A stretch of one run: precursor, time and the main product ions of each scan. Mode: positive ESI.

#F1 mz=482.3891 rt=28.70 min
(104.1057,100)
(128.9517,6)
(133.0840,13)
(177.1102,4)
(184.0704,15)
(283.1707,5)
(329.1672,9)

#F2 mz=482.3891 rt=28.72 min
(104.1383,9)
(283.2757,15)
(329.3004,8)
(381.4140,4)
(397.1592,7)
(405.4330,6)
(419.5102,5)
(420.4417,7)
(422.2704,26)
(424.2819,11)
(425.2489,5)
(446.3685,10)
(447.4872,4)
(464.2745,52)
(465.3251,100)
(473.8623,20)
(474.5488,4)

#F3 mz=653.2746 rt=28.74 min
(329.0926,9)
(369.1774,8)
(385.1544,4)
(409.0576,6)
(541.1494,35)
(597.2112,100)
(653.2725,78)

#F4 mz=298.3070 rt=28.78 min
(149.1908,7)
(194.0313,10)
(197.2505,5)
(209.2445,8)
(210.0555,6)
(211.1970,40)
(212.1628,32)
(216.2584,15)
(220.2182,12)
(221.0801,11)
(239.1207,6)
(252.2132,39)
(253.1380,12)
(256.0598,15)
(262.2575,11)
(263.3207,18)
(268.2400,4)
(280.2916,91)
(281.2780,100)
(283.1849,11)

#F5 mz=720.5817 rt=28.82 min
(183.9910,100)
(185.1485,4)
(535.5863,4)
(605.6111,13)
(635.1372,8)
(661.5902,6)
(674.0973,4)
(676.2971,5)
(689.3904,4)
(701.9491,19)
(702.9396,21)
(703.6257,9)

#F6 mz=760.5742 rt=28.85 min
(184.0218,100)
(185.0302,22)
(219.0330,12)
(470.2871,6)
(479.3080,4)
(505.2159,5)
(506.1570,5)
(525.5115,5)
(526.3369,10)
(576.4293,14)
(631.7283,7)
(632.4087,21)
(662.9336,6)
(676.2708,19)
(677.1565,7)
(688.5792,19)
(698.4917,5)
(701.1549,5)
(702.5493,4)
(703.5601,4)
(716.3409,4)
(718.4818,4)
(743.6163,15)
(744.4712,17)

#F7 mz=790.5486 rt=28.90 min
(114.0458,5)
(133.0846,9)
(184.0705,100)
(185.0742,15)
(249.8563,5)
(501.1825,6)
(537.9116,6)
(605.5399,12)
(620.1769,6)
(731.4592,7)

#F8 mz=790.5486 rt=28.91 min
(591.3544,6)
(605.6575,100)
(731.5171,14)
(772.6055,6)
(773.6891,5)

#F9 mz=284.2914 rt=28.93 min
(96.1158,5)
(111.0942,5)
(115.1098,6)
(123.0824,12)
(140.8801,6)
(156.0320,8)
(157.1180,5)
(169.0894,8)
(171.1294,22)
(177.1423,6)
(178.2300,6)
(199.9113,10)
(206.1766,4)
(213.7811,8)
(222.9170,11)
(224.0941,37)
(225.0089,6)
(226.1157,27)
(234.2507,9)
(239.1918,14)
(241.1247,6)
(242.2046,12)
(248.2896,10)
(249.2270,45)
(254.9889,8)
(256.2691,28)
(266.1655,86)
(267.2211,100)

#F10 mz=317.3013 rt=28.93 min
(93.0534,70)
(95.0844,33)
(121.0996,59)
(135.1145,37)
(149.1298,39)
(152.1038,21)
(163.1465,27)
(182.0694,20)
(205.0254,21)
(214.9008,39)
(225.2113,20)
(271.2014,74)
(276.9618,100)
(282.9198,17)
(299.1967,40)
(299.2683,27)
(305.9000,21)

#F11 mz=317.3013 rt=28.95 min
(75.0746,30)
(93.0444,95)
(125.0549,4)
(225.1688,7)
(271.2428,8)
(275.3259,7)
(299.1884,100)
(300.0429,12)

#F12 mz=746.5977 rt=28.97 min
(184.0182,100)
(547.4030,8)
(561.5223,5)
(605.6334,17)
(728.5300,6)
(729.5266,12)
(746.6001,10)

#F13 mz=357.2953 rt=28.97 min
(115.0373,20)
(227.9220,6)
(267.9638,38)
(287.0031,4)
(298.8430,5)
(316.8535,100)
(326.8487,26)

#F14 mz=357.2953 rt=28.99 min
(113.0022,11)
(114.9783,36)
(132.9445,23)
(227.0979,21)
(245.1451,100)
(265.1683,8)
(268.9712,4)
(283.2268,5)
(296.2195,6)
(315.2972,5)
(339.1837,38)
(340.1855,9)
(348.9518,6)

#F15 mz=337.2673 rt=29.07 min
(97.0882,6)
(125.0987,5)
(151.1324,6)
(187.1213,5)
(203.1172,5)
(251.8891,6)
(259.2839,6)
(277.2340,27)
(279.3131,16)
(283.2091,9)
(295.3594,8)
(302.2486,7)
(309.1801,5)
(319.2809,100)
(320.2995,16)

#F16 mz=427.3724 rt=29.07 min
(101.0584,47)
(111.0425,100)
(129.0528,61)
(147.0627,6)
(269.2104,4)
(427.3689,6)

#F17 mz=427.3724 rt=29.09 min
(129.0849,12)
(269.1245,100)
(287.1437,24)
(409.1830,9)
(410.3269,5)

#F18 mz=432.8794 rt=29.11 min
(208.9786,11)
(210.9027,8)
(318.9546,10)
(320.8782,100)
(322.9854,78)
(373.2515,14)
(415.2930,9)

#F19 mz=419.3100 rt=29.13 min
(85.1199,5)
(127.1564,43)
(148.9846,11)
(227.2471,6)
(265.2605,14)
(274.2715,5)
(275.0736,100)
(285.3302,13)
(293.1676,40)
(297.2575,8)
(321.2253,5)
(356.2610,9)
(359.0775,8)
(361.3034,36)
(401.2958,54)
(402.3800,17)

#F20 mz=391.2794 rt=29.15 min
(149.0212,100)
(167.0317,8)

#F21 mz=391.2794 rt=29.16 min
(113.0811,27)
(148.9514,80)
(166.9411,19)
(250.9706,4)
(261.0031,22)
(279.1039,100)
(373.3269,8)

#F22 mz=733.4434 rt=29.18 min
(184.0404,24)
(673.5405,5)
(677.4452,7)
(698.5035,29)
(715.4895,10)
(716.4489,100)

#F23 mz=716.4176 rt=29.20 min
(133.0839,10)
(135.0785,18)
(149.0937,6)
(151.0733,30)
(163.1447,5)
(165.0874,5)
(177.1101,5)
(184.0707,100)
(191.1403,85)
(192.1457,8)
(207.1350,21)
(220.1747,4)
(401.2027,7)
(495.0567,4)
(509.0848,5)
(510.0839,5)
(511.0848,13)
(528.0899,5)
(529.0881,5)

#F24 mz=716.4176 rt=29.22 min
(184.0062,7)
(191.0770,11)
(207.0631,70)
(285.0982,14)
(400.2626,4)
(410.1624,100)
(503.5221,6)
(508.2895,7)
(510.4324,5)
(511.3471,10)
(547.4448,9)
(548.2608,41)
(604.3936,26)
(655.9788,4)
(656.6006,8)
(657.5048,4)
(658.3207,6)
(660.3643,39)
(680.6086,4)
(681.6906,7)
(697.8148,7)
(698.5334,14)
(699.5385,38)

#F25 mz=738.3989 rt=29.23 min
(135.0787,7)
(149.0941,4)
(191.1403,22)
(213.1219,73)
(530.2550,4)
(548.2650,97)
(738.3992,100)

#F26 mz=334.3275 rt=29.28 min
(95.0843,15)
(109.0997,13)
(121.0995,5)
(123.1152,16)
(135.1143,8)
(137.1303,8)
(151.1468,6)
(163.1458,4)
(164.9178,5)
(170.1512,5)
(289.2854,6)
(299.2689,10)
(317.2793,100)

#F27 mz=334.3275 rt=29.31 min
(137.1572,11)
(179.1638,5)
(182.1482,5)
(194.2021,5)
(221.1612,6)
(233.2409,5)
(236.2936,7)
(248.9794,7)
(250.2772,9)
(252.3044,10)
(278.2037,9)
(298.2702,5)
(317.2830,100)

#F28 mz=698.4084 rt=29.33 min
(191.2057,6)
(452.2655,22)
(508.3017,38)
(586.3942,12)
(600.5026,4)
(642.3671,100)
(680.5266,5)
(681.4831,7)

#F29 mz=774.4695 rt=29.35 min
(184.0756,100)
(185.0748,6)
(516.4979,5)
(589.6801,11)
(715.7445,8)
(718.3446,5)
(729.5658,4)
(756.4349,7)
(757.0404,6)

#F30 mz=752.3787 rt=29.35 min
(102.1265,5)
(184.0708,5)
(213.1218,11)
(506.1831,5)
(532.1964,6)
(562.2441,31)
(720.3882,8)
(722.3315,100)
(752.3773,64)

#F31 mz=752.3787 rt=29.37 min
(562.3608,39)
(563.2720,6)
(653.5831,5)
(693.6079,5)
(696.3407,19)
(720.4196,21)
(722.3645,100)
(724.4655,8)
(734.5273,9)
(735.4537,11)
(737.3981,30)

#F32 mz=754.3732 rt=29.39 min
(102.1264,10)
(133.0849,2)
(146.9795,16)
(184.0706,16)
(191.1394,4)
(213.1214,14)
(214.1248,5)
(219.1714,6)
(229.0954,3)
(439.2209,2)
(506.1827,2)
(507.1898,3)
(535.3394,3)
(549.4755,6)
(562.2442,15)
(563.2468,37)
(564.2499,10)
(571.4642,10)
(695.4432,3)
(696.3052,2)
(697.3177,8)
(721.3915,2)
(722.3849,3)
(723.3355,5)
(724.3349,34)
(725.3918,2)
(726.3917,2)
(754.3761,100)

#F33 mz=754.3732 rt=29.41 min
(392.4039,9)
(535.4359,9)
(562.2088,8)
(563.3961,53)
(564.3293,18)
(571.6261,12)
(613.6574,7)
(651.3425,9)
(652.4794,12)
(653.5238,13)
(655.6554,9)
(656.5026,9)
(667.3652,9)
(691.4039,9)
(694.5049,17)
(695.4453,100)
(696.4736,22)
(697.3859,20)
(706.2017,7)
(710.3964,11)
(718.1471,14)
(722.5118,15)
(723.4215,14)
(724.4796,48)
(736.4390,59)
(737.5334,10)
(738.4685,17)
(739.4613,26)

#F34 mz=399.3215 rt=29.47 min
(129.0219,5)
(199.0331,18)
(205.2263,5)
(219.1738,6)
(233.1675,4)
(245.0478,4)
(255.1519,36)
(273.1959,14)
(287.1792,10)
(299.1345,100)
(339.2396,5)
(353.4053,58)
(355.2952,9)
(381.3451,52)

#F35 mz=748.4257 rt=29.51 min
(184.0155,100)
(185.0204,10)
(563.5605,30)
(674.4980,4)
(675.3947,16)
(730.6036,9)
(731.5684,15)

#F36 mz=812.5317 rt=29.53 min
(207.9587,100)
(594.5222,9)
(605.6063,85)
(606.8522,5)
(627.7109,56)
(714.6567,64)
(725.6998,95)
(727.2343,12)
(753.6046,16)
(754.3654,7)
(769.5244,6)
(776.6018,8)
(794.4956,10)
(795.7230,10)

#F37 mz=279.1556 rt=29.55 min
(148.9467,16)
(166.9997,9)
(204.1812,8)
(205.0178,100)
(219.2470,8)
(243.2102,7)
(246.9706,4)
(251.1718,8)
(261.2382,45)
(262.2067,5)

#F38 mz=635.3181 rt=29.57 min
(159.0784,5)
(163.1095,36)
(213.1607,4)
(215.1400,15)
(219.1713,64)
(223.0485,10)
(241.1915,14)
(243.1711,4)
(271.2019,29)
(279.1107,24)
(297.1214,4)
(335.1729,19)
(361.0917,21)
(411.0695,4)
(417.1538,5)
(467.1317,52)
(523.1936,100)
(579.2554,55)
(635.3148,16)

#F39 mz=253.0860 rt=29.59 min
(95.0849,7)
(97.1003,4)
(98.9830,7)
(108.9251,59)
(109.0998,9)
(116.9664,47)
(121.0996,5)
(123.1156,6)
(126.9352,9)
(132.9612,22)
(137.1313,4)
(138.9903,7)
(150.9537,13)
(150.9715,4)
(168.9816,92)
(192.9996,13)
(195.0331,39)
(196.1651,6)
(211.0278,8)
(211.9095,6)
(213.8414,4)
(227.9217,5)
(229.9202,100)
(235.1273,5)
(235.1622,5)
(235.1991,5)
(239.9158,25)

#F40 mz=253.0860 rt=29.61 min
(59.0889,22)
(169.1286,4)
(192.9833,27)
(195.0291,100)
(207.2033,6)
(211.0080,51)
(217.2310,14)
(235.1618,76)
(236.0893,6)

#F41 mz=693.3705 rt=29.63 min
(166.0887,8)
(173.1166,12)
(184.0538,100)
(185.0094,6)
(283.3220,20)
(299.0631,10)
(327.6785,12)
(356.8556,30)
(383.4519,7)
(505.4549,19)
(509.1190,6)
(521.0679,7)
(589.1658,6)
(594.1535,6)
(608.3520,12)
(617.7788,6)
(630.2528,9)
(633.4092,47)
(634.5841,16)
(635.6508,12)
(649.3116,7)
(650.5912,12)
(661.5250,16)
(663.1592,16)
(674.8108,15)
(675.4823,47)
(676.5040,22)
(678.3962,12)

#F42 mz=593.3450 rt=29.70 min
(195.0321,14)
(355.9750,7)
(399.4828,9)
(437.4664,7)
(447.4112,8)
(458.8679,8)
(461.1214,12)
(465.2938,9)
(477.4127,10)
(487.0524,10)
(508.1549,17)
(509.2173,18)
(526.6807,7)
(533.0157,37)
(534.2953,19)
(535.3495,15)
(536.8026,9)
(541.8851,9)
(547.5882,9)
(548.5026,13)
(557.6469,11)
(574.8580,19)
(575.5488,100)
(576.4023,56)
(577.3068,13)
(582.5402,14)
(584.3790,19)
(585.1445,45)

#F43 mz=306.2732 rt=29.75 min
(71.1053,6)
(165.1390,23)
(180.0863,16)
(183.2079,5)
(183.8601,10)
(203.1323,15)
(213.9927,6)
(221.0548,30)
(225.9990,11)
(232.2356,40)
(243.0194,20)
(246.2713,9)
(248.0013,25)
(250.2633,9)
(264.8471,86)
(265.8096,26)
(268.2710,13)
(277.2004,30)
(278.1511,6)
(288.2318,100)
(289.3135,8)

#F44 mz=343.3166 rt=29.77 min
(83.0972,10)
(93.0947,17)
(97.1325,62)
(111.0392,56)
(119.0511,38)
(125.1063,66)
(139.0733,35)
(153.1421,55)
(167.1686,30)
(181.1259,26)
(195.2141,33)
(197.1091,9)
(231.1194,88)
(240.2034,38)
(243.1122,33)
(251.2435,82)
(253.2848,15)
(255.1409,14)
(259.0215,14)
(269.2310,58)
(283.1463,26)
(287.2507,12)
(300.1958,18)
(307.2099,11)
(308.2666,12)
(311.1661,10)
(313.7076,11)
(325.3416,100)

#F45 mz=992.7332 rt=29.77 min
(97.0998,9)
(111.1155,5)
(117.0893,16)
(131.0682,6)
(133.0841,100)
(177.1092,23)

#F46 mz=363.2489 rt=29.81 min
(99.0583,26)
(148.9060,16)
(247.0469,100)
(265.1130,18)
(345.2834,21)
(346.2550,6)
(363.2458,12)

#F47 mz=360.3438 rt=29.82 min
(91.0531,23)
(119.0840,56)
(229.9202,7)
(240.2647,13)
(268.2964,35)
(269.9624,23)
(271.9609,10)
(302.8370,5)
(318.8528,7)
(319.8529,12)
(320.8501,100)
(330.8450,24)

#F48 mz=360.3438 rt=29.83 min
(240.2727,5)
(268.3001,12)
(314.2575,6)
(342.2904,20)
(343.2703,100)
(351.4073,5)

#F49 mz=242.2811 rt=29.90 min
(124.0989,7)
(141.1495,10)
(143.1414,10)
(155.0723,7)
(167.0994,10)
(170.1089,4)
(179.1479,7)
(181.9246,14)
(182.9388,4)
(197.2333,20)
(206.2120,14)
(207.1830,12)
(214.1797,9)
(224.2029,100)
(225.1931,29)

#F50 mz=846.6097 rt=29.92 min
(184.0412,4)
(562.2732,5)
(563.4082,5)
(564.5013,6)
(652.4869,8)
(661.6151,100)
(662.3804,7)
(757.1287,5)
(761.2845,5)
(786.3704,5)
(787.7296,16)
(803.2089,5)
(804.2229,7)
(811.4634,9)
(828.7273,18)

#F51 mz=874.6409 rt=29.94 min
(590.3650,6)
(689.7031,100)
(776.7717,5)
(787.5248,17)
(856.6093,13)
(857.6942,4)

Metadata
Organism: Homo sapiens
Acquired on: LTQ Orbitrap Velos
Treatment: pandemic H1N1 influenza virus (Cal04)
Extract: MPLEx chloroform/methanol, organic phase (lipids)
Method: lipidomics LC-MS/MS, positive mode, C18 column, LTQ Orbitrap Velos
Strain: Calu-3
Material: cultured lung cells, lipid extract
Time: 0 h
Dataset: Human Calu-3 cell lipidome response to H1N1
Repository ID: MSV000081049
